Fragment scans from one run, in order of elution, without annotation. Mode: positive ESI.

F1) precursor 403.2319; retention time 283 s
strong (>30%): 215.128 229.146 385.221
medium (5-30%): 175.099 189.114 277.213 367.220 384.238 386.224 387.234

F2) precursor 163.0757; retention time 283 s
strong (>30%): 163.078
medium (5-30%): 105.016 105.035 133.107
weak (<5%): 137.110

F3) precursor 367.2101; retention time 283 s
strong (>30%): 365.134 365.196 367.211
medium (5-30%): 196.112 207.093 265.101 279.125 281.131 281.153 351.252

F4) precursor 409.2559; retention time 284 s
strong (>30%): 409.255
medium (5-30%): 114.066 118.087 129.074 319.195 319.230 391.208 407.205 407.247 407.312

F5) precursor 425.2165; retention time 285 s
strong (>30%): 240.200 242.212 286.202 423.216 423.282 423.309 425.221
medium (5-30%): 256.233 275.200 380.261

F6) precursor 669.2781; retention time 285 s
strong (>30%): 669.273
medium (5-30%): 337.105 352.209 353.228 354.234 366.140 429.198 489.207 609.256 610.254

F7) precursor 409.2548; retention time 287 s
strong (>30%): 409.257
medium (5-30%): 319.226 407.234
weak (<5%): 110.064 270.175 299.145 391.250 392.346 407.193 407.291

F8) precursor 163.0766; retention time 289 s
strong (>30%): 163.078
medium (5-30%): 105.015 105.034
weak (<5%): 142.039

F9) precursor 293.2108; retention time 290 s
strong (>30%): 277.215 293.207
medium (5-30%): 95.087 159.121 177.135 189.101 241.191 259.207 275.210 291.205

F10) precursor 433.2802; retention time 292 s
strong (>30%): 137.046 433.282
medium (5-30%): 171.113 205.153 215.151 291.130 293.207 332.271 415.276 431.294

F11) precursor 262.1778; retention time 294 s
strong (>30%): 262.177
weak (<5%): 162.132 163.109 165.092 181.148 193.031 217.163 233.075 243.206 247.179

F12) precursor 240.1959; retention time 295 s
strong (>30%): 240.196
medium (5-30%): 105.033 163.076
weak (<5%): 91.043 100.077 119.052 164.079 195.147 203.165 221.124

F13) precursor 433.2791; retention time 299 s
strong (>30%): 137.047 415.262
medium (5-30%): 112.040 171.120 227.131 243.220 335.208 397.219 415.196 416.285

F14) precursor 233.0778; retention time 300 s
strong (>30%): 233.078
weak (<5%): 109.085 121.101 129.101 131.000 139.004 143.103 207.157 215.008 215.055

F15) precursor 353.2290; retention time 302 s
strong (>30%): 351.211 353.227
medium (5-30%): 261.222 265.145 279.237 292.195 295.227 307.193 336.252 337.275

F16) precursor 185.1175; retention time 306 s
strong (>30%): 185.120
medium (5-30%): 81.070 95.088 102.118 105.060 121.062 125.060 139.110 150.088 167.100

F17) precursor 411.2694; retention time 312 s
strong (>30%): 411.271
medium (5-30%): 252.158 392.269 409.132 409.221 409.250 409.338
weak (<5%): 118.083 224.172 293.220

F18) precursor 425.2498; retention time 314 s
strong (>30%): 256.185 423.235 425.246
medium (5-30%): 132.103 195.101 235.163 239.116 313.151 351.307 367.183

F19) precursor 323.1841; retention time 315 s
strong (>30%): 321.243 323.184
medium (5-30%): 109.104 123.006 189.111 193.123 225.105 260.212 305.174 321.211

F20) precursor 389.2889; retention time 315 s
strong (>30%): 141.128 215.097 215.127 229.151 269.176 279.235 297.242 353.261 355.276 371.274

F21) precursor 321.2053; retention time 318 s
strong (>30%): 321.208
medium (5-30%): 89.038 137.136 223.137 301.213 303.209 304.194 319.173 319.194 319.285

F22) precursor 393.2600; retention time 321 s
strong (>30%): 393.261
weak (<5%): 132.092 248.148 265.145 277.217 283.151 375.228 377.228 391.230 391.337

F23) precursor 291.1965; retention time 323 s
strong (>30%): 93.066 99.074 105.076 125.013 169.099 273.135 273.173 274.217 275.204 289.169

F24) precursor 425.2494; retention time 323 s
strong (>30%): 121.104 137.096 153.116 157.113 169.050 188.029 217.157 236.142 423.238 423.283

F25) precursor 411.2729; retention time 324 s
strong (>30%): 98.060 100.076 279.233 293.213 295.231 374.261 392.240 392.285 409.217 409.255

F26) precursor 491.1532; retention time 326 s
strong (>30%): 334.097
medium (5-30%): 105.034 149.058 160.992 285.062 335.098 371.079 389.092 475.106 476.112

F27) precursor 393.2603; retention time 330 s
strong (>30%): 393.258
medium (5-30%): 149.018 391.333
weak (<5%): 253.135 293.218 294.177 375.213 376.250 391.184 391.244

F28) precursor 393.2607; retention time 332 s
strong (>30%): 393.262
weak (<5%): 250.126 253.146 277.222 293.174 295.233 376.238 391.201 391.227 391.332

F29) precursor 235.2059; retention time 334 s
strong (>30%): 217.196 235.209
medium (5-30%): 95.085 137.132 139.145 151.117 161.143 178.146 191.174 218.174

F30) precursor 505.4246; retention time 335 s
strong (>30%): 149.060 505.421
medium (5-30%): 105.034 150.064 193.088 293.102 294.103 337.131 503.299
weak (<5%): 337.098

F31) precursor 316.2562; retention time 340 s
strong (>30%): 149.060 279.232
medium (5-30%): 95.086 105.036 141.128 150.063 173.120 261.220 280.236 297.244

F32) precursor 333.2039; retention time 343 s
strong (>30%): 149.061 333.201
medium (5-30%): 105.032 150.043 150.065 279.233 297.242
weak (<5%): 233.206 315.106 315.182

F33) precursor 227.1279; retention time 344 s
strong (>30%): 149.055 163.120 185.154 227.131
medium (5-30%): 93.073 101.041 125.096 153.090 171.102 181.126

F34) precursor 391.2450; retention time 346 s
strong (>30%): 303.224 391.243
medium (5-30%): 111.081 245.225 263.215 263.239 277.219 301.216 337.265 355.270

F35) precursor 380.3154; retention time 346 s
strong (>30%): 100.078 380.316
medium (5-30%): 95.080 101.074 184.160 245.213 263.237 280.244 362.311 363.236

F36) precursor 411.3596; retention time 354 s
strong (>30%): 99.055 100.079 169.049 295.151 409.255
medium (5-30%): 153.055 161.094 279.241 393.281 395.226

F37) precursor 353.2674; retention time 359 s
strong (>30%): 353.265
medium (5-30%): 183.137 229.137 251.232 261.220 275.195 279.223 279.243 351.215 351.253

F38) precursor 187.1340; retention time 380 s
strong (>30%): 85.066 151.108 187.130
medium (5-30%): 123.010 168.148

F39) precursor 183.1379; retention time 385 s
strong (>30%): 183.134
medium (5-30%): 95.083 113.060 121.105 128.082 159.972 163.151 164.146 167.099
weak (<5%): 121.163

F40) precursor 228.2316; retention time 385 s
strong (>30%): 228.232
medium (5-30%): 125.094 139.114 191.184 209.190
weak (<5%): 95.080 129.092 143.104 153.128 169.125

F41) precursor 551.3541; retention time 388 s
strong (>30%): 551.354
medium (5-30%): 533.338 549.278 549.343
weak (<5%): 133.082 177.106 263.243 533.370 548.329 548.371

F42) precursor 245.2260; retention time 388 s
strong (>30%): 245.228
medium (5-30%): 83.086 91.048 121.103 124.069 150.128 163.140 175.144 176.128 227.159

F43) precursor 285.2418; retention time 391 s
strong (>30%): 135.117 163.145 247.238 248.246 265.252 266.253
medium (5-30%): 129.097 181.154 267.243 283.265

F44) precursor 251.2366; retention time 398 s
strong (>30%): 95.086 97.104 169.159 215.184 217.199
medium (5-30%): 125.095 135.116 137.089 170.162 233.230

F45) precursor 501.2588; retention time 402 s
strong (>30%): 501.256
medium (5-30%): 215.045 445.192
weak (<5%): 327.135 371.113 399.189 401.210 427.184 499.345 499.379

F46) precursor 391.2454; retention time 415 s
strong (>30%): 303.229 377.330
medium (5-30%): 130.121 133.087 195.119 220.175 303.177 304.231 333.290
weak (<5%): 168.067

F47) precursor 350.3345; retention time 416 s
strong (>30%): 88.116 151.092 170.157 303.227 333.268 333.299 348.257
medium (5-30%): 245.228 304.226 348.304

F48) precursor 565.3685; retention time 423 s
strong (>30%): 563.359 565.370
weak (<5%): 253.144 254.170 283.156 321.248 377.218 377.260 549.385 562.340

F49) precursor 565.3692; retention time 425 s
strong (>30%): 565.371
medium (5-30%): 256.263 563.366
weak (<5%): 254.179 286.128 311.254 549.368 549.414 562.341 563.437

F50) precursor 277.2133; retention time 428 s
strong (>30%): 277.213
weak (<5%): 95.081 109.106 137.132 149.132 153.061 161.133 181.152 193.136 261.224

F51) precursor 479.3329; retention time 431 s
strong (>30%): 207.100 221.114 325.197 479.327
medium (5-30%): 123.077 183.101 208.103 319.229 477.222 477.325

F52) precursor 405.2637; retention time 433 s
strong (>30%): 405.268
medium (5-30%): 99.083 126.100 181.090 181.119 193.083 201.176 230.917 303.239 403.324

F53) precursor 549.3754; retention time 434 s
strong (>30%): 549.377
medium (5-30%): 531.361 546.375 547.369
weak (<5%): 263.134 321.273 337.277 532.372 546.277 546.339

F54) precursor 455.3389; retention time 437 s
strong (>30%): 455.337
medium (5-30%): 97.100 167.144 185.115 189.117 403.347 437.328 439.328 439.359 453.274

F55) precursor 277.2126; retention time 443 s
strong (>30%): 277.211
medium (5-30%): 91.060 161.122 167.110 172.088 173.132 179.140 231.005 259.194 275.285

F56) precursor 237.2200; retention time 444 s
strong (>30%): 237.218
medium (5-30%): 105.034 109.100 121.105 123.122 125.091 135.117 149.112 163.071 219.214

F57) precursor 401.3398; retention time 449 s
strong (>30%): 383.323 399.302 401.338
medium (5-30%): 155.099 201.158 237.227 241.203 339.295 365.329 384.324

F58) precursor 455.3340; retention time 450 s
strong (>30%): 455.340
medium (5-30%): 95.082 97.104 125.061 143.071 199.099 263.226 439.313 453.312 453.376

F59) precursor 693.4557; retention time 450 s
strong (>30%): 691.435 693.445
medium (5-30%): 227.130 337.106 337.284 415.257 507.368 690.438 690.500 691.515

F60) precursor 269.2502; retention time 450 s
strong (>30%): 107.089 109.104 121.107 135.114 150.132 181.165 229.204 233.224 234.231 251.223

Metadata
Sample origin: Homo sapiens
MS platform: maXis
Material: skin swab
Method: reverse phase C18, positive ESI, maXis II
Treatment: decomposition of donor body outdoors
Clinical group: deceased
Extract: 80% methanol
Title: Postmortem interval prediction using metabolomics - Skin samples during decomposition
